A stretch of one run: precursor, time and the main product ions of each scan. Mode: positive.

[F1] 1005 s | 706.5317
mz: 184.0539 184.0742 185.0778 186.0785
rel_int: 22 999 246 106

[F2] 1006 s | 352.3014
mz: 121.0893 352.3013
rel_int: 6 999

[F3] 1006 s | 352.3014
mz: 113.1048 121.1139 164.1645 173.1679 218.2406 220.1910 222.0968 236.2522 237.8668 239.2397 252.1231 253.2787 274.2060 278.1942 282.3023 292.2962 294.3120 295.2847 310.3694 316.3124 334.1609 335.2411
rel_int: 50 106 99 76 50 78 122 56 77 61 52 66 46 107 47 103 88 65 90 108 999 109

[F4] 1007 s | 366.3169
mz: 284.2961 366.3172
rel_int: 24 999

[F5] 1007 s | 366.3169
mz: 181.1884 198.2512 253.1832 254.2374 268.3302 274.2928 278.1781 279.2840 282.3314 284.2936 291.2943 296.3267 306.3417 308.1872 310.3571 320.3339 321.3595 324.3712 330.3154 347.4242 348.3082 349.3252
rel_int: 56 75 76 77 124 78 59 73 94 541 83 187 146 88 50 80 52 64 136 94 999 831

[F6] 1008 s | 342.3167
mz: 123.1330 174.1679 181.1172 188.1580 212.1575 246.2865 253.9945 264.2133 265.1076 268.2988 269.1328 270.2488 282.2541 296.2030 297.2662 306.2980 307.1806 308.2917 324.2388 325.2290 326.0366 327.0026
rel_int: 80 162 71 78 135 147 103 82 72 134 69 97 254 83 291 169 143 101 999 358 233 266

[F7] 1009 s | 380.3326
mz: 109.1367 122.1442 123.0910 151.1315 180.1364 197.2091 208.1705 209.0038 223.2668 240.0663 241.8195 253.2760 305.3315 309.9278 320.1393 321.3456 322.3608 324.2290 338.3165 344.1953 345.3043 362.2726
rel_int: 55 43 72 50 37 36 37 42 40 49 40 42 39 40 197 42 85 35 82 84 47 999

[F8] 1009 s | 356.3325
mz: 355.2357 355.3206 356.2427 356.3267 356.4098 356.4340
rel_int: 20 522 136 999 11 10

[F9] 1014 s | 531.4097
mz: 123.0173 167.1903 185.1851 273.1980 291.1655 345.4232 513.2653
rel_int: 26 33 32 285 229 999 193

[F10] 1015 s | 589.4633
mz: 137.1016 237.2444 265.2808 277.2236 287.2830 288.2599 289.2931 313.2634 421.1742 501.4832 528.5701 529.5332 530.7934 531.4633 543.2559 546.8888 553.4673 554.6193 561.5410 570.5489 571.6251 572.4094
rel_int: 42 34 52 40 174 145 38 388 36 57 50 107 73 405 62 37 70 42 39 252 999 699

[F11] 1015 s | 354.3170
mz: 353.3053 353.3419 354.2234 354.3167 354.3495 354.3707 354.3929
rel_int: 149 6 37 999 10 21 10

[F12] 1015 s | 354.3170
mz: 124.1207 137.1255 151.1688 165.1966 166.1914 175.1164 180.1950 193.1460 199.2523 214.1877 254.1501 261.1680 278.1862 279.2556 284.1951 291.3570 294.1787 296.2563 300.0540 318.3643 336.2766 337.3723
rel_int: 66 67 216 55 66 79 88 72 73 56 68 90 95 77 57 54 210 113 58 134 999 185

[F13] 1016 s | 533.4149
mz: 111.1324 112.1404 125.1304 185.2334 273.1836 274.1892 275.2036 291.1766 292.2214 293.1626 345.2854 346.2703 347.2540 365.2559 513.7034 514.6711 515.4373
rel_int: 76 38 47 49 112 153 294 107 133 240 220 478 999 22 58 133 387

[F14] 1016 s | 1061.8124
mz: 371.2332 379.2981 568.5757 643.7233 651.7456 676.5537 704.0237 722.6588 736.6700 771.8991 775.9880 813.7612 829.6695 843.5332 925.8879 930.9136 957.6890 979.6464 1001.6600 1025.8260 1029.8354 1043.7646
rel_int: 109 82 89 150 190 108 100 87 180 101 200 111 102 87 107 83 96 121 249 131 91 999

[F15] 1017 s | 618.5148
mz: 308.1924 458.8965 492.3646 500.4626 505.3880 506.4862 526.6209 530.7601 531.5339 536.3856 556.6572 557.9052 558.6459 560.3778 572.5657 574.5736 582.6490 583.4758 590.5435 600.4636 601.6443 618.5163
rel_int: 38 31 30 26 34 35 30 125 161 42 30 36 43 56 29 36 94 37 47 999 75 144

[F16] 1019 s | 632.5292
mz: 295.1444 308.0031 329.2661 332.2749 333.2240 349.3855 386.3076 391.1086 401.3133 462.4839 533.7036 550.4643 557.6946 558.4396 570.6038 572.5350 574.6354 590.6534 596.5156 614.0362 614.7281 615.5372
rel_int: 66 63 88 161 134 94 64 60 111 105 70 59 102 86 215 139 85 65 199 307 999 195

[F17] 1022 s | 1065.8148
mz: 323.1434 391.2070 506.5597 545.3547 559.3931 579.4849 615.3793 688.0353 704.6752 705.3809 736.4114 793.5371 861.7115 873.8802 923.7521 951.9019 961.6851 981.6981 1017.8644 1031.0000 1047.8671 1048.9254
rel_int: 125 312 142 152 148 140 299 243 124 246 247 184 332 139 155 186 121 146 174 335 999 243

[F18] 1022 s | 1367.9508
mz: 588.2088 643.2744 663.7338 745.0297 758.9286 769.7497 838.8767 1064.1787 1086.7694 1241.7217 1267.9393 1268.6085 1289.8672 1302.0151 1305.1053 1308.0972 1311.9685 1323.9297 1331.2025 1348.8799 1350.1672 1351.8671
rel_int: 195 204 221 238 270 379 432 208 217 282 276 247 189 439 829 310 329 226 191 296 999 208

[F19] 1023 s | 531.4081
mz: 111.0988 123.0066 167.1103 185.1339 273.1571 291.0953 345.1611 513.2761
rel_int: 72 33 50 38 378 280 999 271

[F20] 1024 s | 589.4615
mz: 151.1386 177.1368 267.2789 379.3598 445.2170 487.3768 501.4194 502.4584 511.3545 516.7042 529.4745 530.5028 531.4501 536.6005 545.0014 546.0037 560.3800 562.0390 571.0663 571.7040 572.5869 579.9548
rel_int: 43 37 40 75 61 37 56 68 81 52 159 136 999 41 78 39 116 39 149 685 266 92

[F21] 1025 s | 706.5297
mz: 184.0740 185.0776 186.0784
rel_int: 999 253 103

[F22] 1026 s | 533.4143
mz: 97.1131 111.1018 123.0519 125.1175 167.1331 273.1590 274.1867 275.1927 291.0977 292.1570 293.1546 345.2466 346.2765 347.2312 365.3251 513.2003 514.5518 515.4211
rel_int: 20 111 24 54 55 116 176 341 95 128 286 183 446 999 27 26 153 415

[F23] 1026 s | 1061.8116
mz: 254.0802 375.4495 383.4190 457.2612 537.5267 642.7488 741.7480 759.8204 821.5749 922.5701 961.2043 973.9765 999.8718 1001.8739 1003.1417 1007.7296 1017.7380 1029.5526 1043.6740 1044.5923
rel_int: 147 222 176 123 129 364 354 339 62 112 425 599 254 405 317 210 412 258 999 433

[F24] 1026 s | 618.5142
mz: 236.1639 307.3420 430.4848 456.4989 460.5254 492.3795 502.3338 519.5022 520.6154 530.5054 531.4976 544.7194 546.8629 556.5923 557.5645 558.5768 574.5203 576.6290 582.4905 590.5054 600.4986 601.6583
rel_int: 35 37 38 62 46 46 38 112 42 62 44 55 35 47 32 64 85 32 91 42 999 204

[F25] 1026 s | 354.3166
mz: 353.2215 353.3054 353.3577 354.2328 354.2840 354.3171
rel_int: 5 139 7 39 5 999

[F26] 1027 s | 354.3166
mz: 95.1026 108.9982 123.0395 135.1441 137.1350 151.1656 152.1752 193.2336 213.1572 222.1697 227.1869 276.2939 280.1889 292.2658 294.2137 312.3550 318.3055 319.3470 325.2289 335.3353 336.3043 337.3203
rel_int: 97 114 106 74 130 114 102 66 84 162 71 117 72 93 88 167 190 65 77 118 999 180

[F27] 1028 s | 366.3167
mz: 284.2960 366.3170
rel_int: 18 999

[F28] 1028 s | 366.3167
mz: 123.1216 177.0307 198.2329 199.2500 209.1876 212.1259 226.2127 228.1302 240.2834 252.2428 278.0299 282.2371 284.2210 296.2141 306.3475 309.3272 320.0919 324.2169 330.3568 331.3028 348.2512 349.3746
rel_int: 61 53 53 55 69 50 50 59 79 49 113 50 807 49 114 92 64 83 75 113 999 256

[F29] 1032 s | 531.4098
mz: 123.0246 125.0891 169.0970 185.1855 255.2979 273.1185 291.1928 309.2899 321.2658 345.1454 349.3224 363.3183 471.4715 473.4058 513.2244 514.3047
rel_int: 44 23 25 42 22 405 349 22 476 999 32 25 23 31 570 27

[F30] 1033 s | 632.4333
mz: 137.0093 173.0773 179.0479 255.1516 478.5217 479.2702 614.5167
rel_int: 23 340 74 999 170 249 30

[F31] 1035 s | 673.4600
mz: 391.3082 506.4323 526.4257 533.5402 541.3603 543.4420 555.5472 585.5152 599.6946 610.6246 611.5920 613.5652 615.4432 626.7491 629.6691 636.6385 637.6337 638.6049 643.2104 654.6011 655.5657 656.5188
rel_int: 37 62 31 35 56 38 33 105 54 52 43 116 114 33 39 40 60 38 32 404 999 49

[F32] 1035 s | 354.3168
mz: 353.2143 353.3050 354.2317 354.3167 354.3700 354.3943
rel_int: 7 131 38 999 14 12

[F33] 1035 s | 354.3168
mz: 110.1124 123.1642 138.0800 152.1559 164.1622 177.1257 192.1363 196.2047 213.2273 222.0192 270.2920 276.3323 283.3099 294.3450 296.3132 308.3760 312.2188 318.3560 319.3878 326.3958 336.2815 337.3210
rel_int: 59 179 77 48 61 65 45 101 92 126 65 70 48 170 102 67 90 133 60 48 999 125

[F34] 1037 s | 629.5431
mz: 203.2148 204.2112 269.1971 270.1603 271.2723 340.6848 341.3276 342.3051 343.3094 344.2749 397.3884 610.5162 611.5298
rel_int: 40 26 52 52 27 33 502 999 587 20 23 20 122

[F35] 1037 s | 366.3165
mz: 284.2962 366.3170
rel_int: 19 999

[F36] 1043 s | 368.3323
mz: 144.1025 368.3324
rel_int: 15 999

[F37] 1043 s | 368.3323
mz: 97.1309 137.0524 144.0884 152.1028 178.1643 182.2144 196.1203 213.2123 220.2812 238.0552 284.3361 285.3305 286.2507 294.2755 308.1499 309.2232 310.3061 332.2620 333.3043 338.3989 350.2907 351.1862
rel_int: 51 52 889 48 85 54 43 76 70 69 108 83 56 60 116 61 75 193 135 46 999 178

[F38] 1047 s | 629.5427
mz: 203.2198 204.2388 265.2011 269.1831 270.2202 271.3198 291.2994 341.3057 342.3352 343.3216 347.2987 611.5420
rel_int: 33 25 33 38 75 33 23 553 999 661 29 97

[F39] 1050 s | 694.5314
mz: 184.0742 185.0778 186.0786
rel_int: 999 255 114

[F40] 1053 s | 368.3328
mz: 106.0658 150.0557 368.3329
rel_int: 6 6 999

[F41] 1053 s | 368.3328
mz: 137.1283 180.1635 199.1905 219.1766 238.2231 242.0356 243.1631 254.2256 268.2186 285.2347 286.2068 292.8489 294.2392 308.1432 309.2603 322.0380 326.2914 332.2634 336.2086 350.2501 351.2549 359.8194
rel_int: 69 57 76 92 138 60 68 114 61 55 111 50 67 144 50 86 50 131 60 999 115 51

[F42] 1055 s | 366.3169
mz: 284.2964 366.3170
rel_int: 6 999

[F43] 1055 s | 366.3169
mz: 193.1814 208.2095 212.0976 222.1082 227.1808 237.1401 239.1961 240.2758 267.2759 281.2491 283.2737 292.1541 306.2877 308.3511 309.2330 320.3176 324.3885 330.2472 337.2302 348.2426 349.3415 356.6667
rel_int: 71 52 57 53 82 55 66 60 81 52 145 82 253 75 60 70 91 122 77 999 110 55

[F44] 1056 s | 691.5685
mz: 184.0695 185.0362 186.0283 575.3096 631.4750 655.3903 673.5574
rel_int: 999 337 101 27 27 21 231

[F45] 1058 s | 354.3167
mz: 353.2149 353.3052 354.2330 354.3169
rel_int: 6 128 41 999

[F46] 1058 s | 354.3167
mz: 123.1376 124.1435 137.1423 178.2092 194.2502 223.0490 234.2969 241.3045 249.1276 266.1910 269.2297 278.2813 294.2809 296.1892 307.7964 310.3636 311.3430 312.3337 318.2682 319.2883 336.2605 337.3354
rel_int: 163 162 199 93 124 87 98 93 169 160 123 110 119 130 82 85 102 153 317 118 999 386

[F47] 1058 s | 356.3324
mz: 355.2342 355.3207 356.2443 356.3279
rel_int: 11 308 100 999

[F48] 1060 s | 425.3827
mz: 101.0593 109.0991 111.1463 123.0678 125.1122 137.0529 151.0498 245.2312 269.1927 273.2403 281.2585 287.1918 297.2856 301.2165 327.3560 329.3747 341.3980 365.1923 369.1116 375.4116 407.3111 408.2768
rel_int: 49 78 92 61 86 51 48 44 48 54 45 65 51 80 45 47 52 72 58 229 999 50

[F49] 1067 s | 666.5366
mz: 184.0740 185.0777 186.0784 666.5361
rel_int: 999 299 137 33

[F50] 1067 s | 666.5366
mz: 184.0175 185.0253 186.0128 647.5850 648.5057
rel_int: 999 293 140 24 61

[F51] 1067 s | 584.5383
mz: 255.2730 302.0584 371.1782 417.4647 418.4331 454.3623 461.3866 486.3476 497.3996 510.3708 524.5302 525.8878 526.5069 527.4987 531.5048 538.5334 539.4954 549.4031 552.4235 565.5382 566.5082 567.3847
rel_int: 49 52 48 115 76 62 55 53 63 51 103 332 791 64 52 121 76 137 55 368 999 473

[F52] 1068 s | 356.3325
mz: 338.3447 356.3279
rel_int: 6 999

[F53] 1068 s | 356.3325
mz: 138.1167 157.0749 194.1855 216.2387 250.2216 253.2612 267.2101 268.0748 271.1609 277.2791 284.2131 285.2313 296.1939 310.3639 311.3370 314.3244 320.3174 321.2289 323.2046 328.3225 338.2927 339.3531
rel_int: 62 51 112 55 71 53 55 201 93 76 58 56 300 70 91 88 151 79 54 79 999 234

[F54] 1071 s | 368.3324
mz: 367.2354 367.3207 367.3763 368.2454 368.3326 368.4180
rel_int: 5 201 5 46 999 27

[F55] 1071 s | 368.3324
mz: 123.0636 137.0642 139.1172 151.1850 180.0051 196.1829 213.0995 236.2601 238.2146 275.2371 280.2376 285.3517 293.2099 294.3011 308.2234 309.2257 311.3391 322.2359 332.2436 336.3956 350.2372 351.3182
rel_int: 96 102 62 61 65 92 86 111 124 83 109 83 73 234 147 70 74 75 195 63 999 145

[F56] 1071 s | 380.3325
mz: 379.3205 380.2448 380.3326
rel_int: 152 37 999

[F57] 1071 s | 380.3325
mz: 131.0576 226.2601 240.3045 252.1574 267.2269 268.2480 284.3418 292.2773 294.3243 295.3351 310.3873 318.3887 320.2416 323.3401 334.3114 338.3149 344.3331 345.3167 352.3114 362.2352 363.3203 371.4217
rel_int: 37 47 50 45 63 51 64 42 56 40 80 47 141 51 69 55 57 36 37 999 89 38

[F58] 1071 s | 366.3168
mz: 284.2964 366.3175
rel_int: 5 999

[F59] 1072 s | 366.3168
mz: 109.0393 192.1647 195.2143 209.1710 240.2450 254.2302 270.3022 278.1466 284.2834 288.2228 293.2306 306.3336 308.2488 310.3113 321.2962 322.3036 324.2742 330.2007 331.4058 348.2842 349.2629 350.1584
rel_int: 58 65 57 39 52 44 54 56 421 50 44 155 78 42 45 69 56 136 70 999 174 45

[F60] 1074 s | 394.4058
mz: 312.3275 394.4056
rel_int: 241 999

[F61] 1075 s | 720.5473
mz: 184.0450 185.0363 186.0260 336.2236 385.3008 701.6624 702.5960 703.6641
rel_int: 999 212 39 75 30 63 153 26

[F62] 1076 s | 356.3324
mz: 355.2353 355.3198 356.2089 356.2440 356.3277
rel_int: 11 246 5 87 999

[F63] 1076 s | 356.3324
mz: 119.1333 122.9861 180.1364 186.0879 189.1084 193.0897 210.1523 213.1386 238.1624 250.1914 254.0917 255.1170 257.3036 268.1173 269.1331 278.3357 294.2106 296.0771 310.2514 322.3940 338.2590 339.3553
rel_int: 52 95 54 51 52 51 47 66 44 53 86 42 92 44 74 45 54 148 76 63 999 226

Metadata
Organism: Homo sapiens
Acquired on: LTQ Orbitrap Velos
This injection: time: 24 h; strain: HEK293T-ACE2; treatment: SARS-CoV-2 infection (USA-WA1/2020); material: cells
Study: A global lipid map reveals host dependency factors conserved across SARS-CoV-2 variants
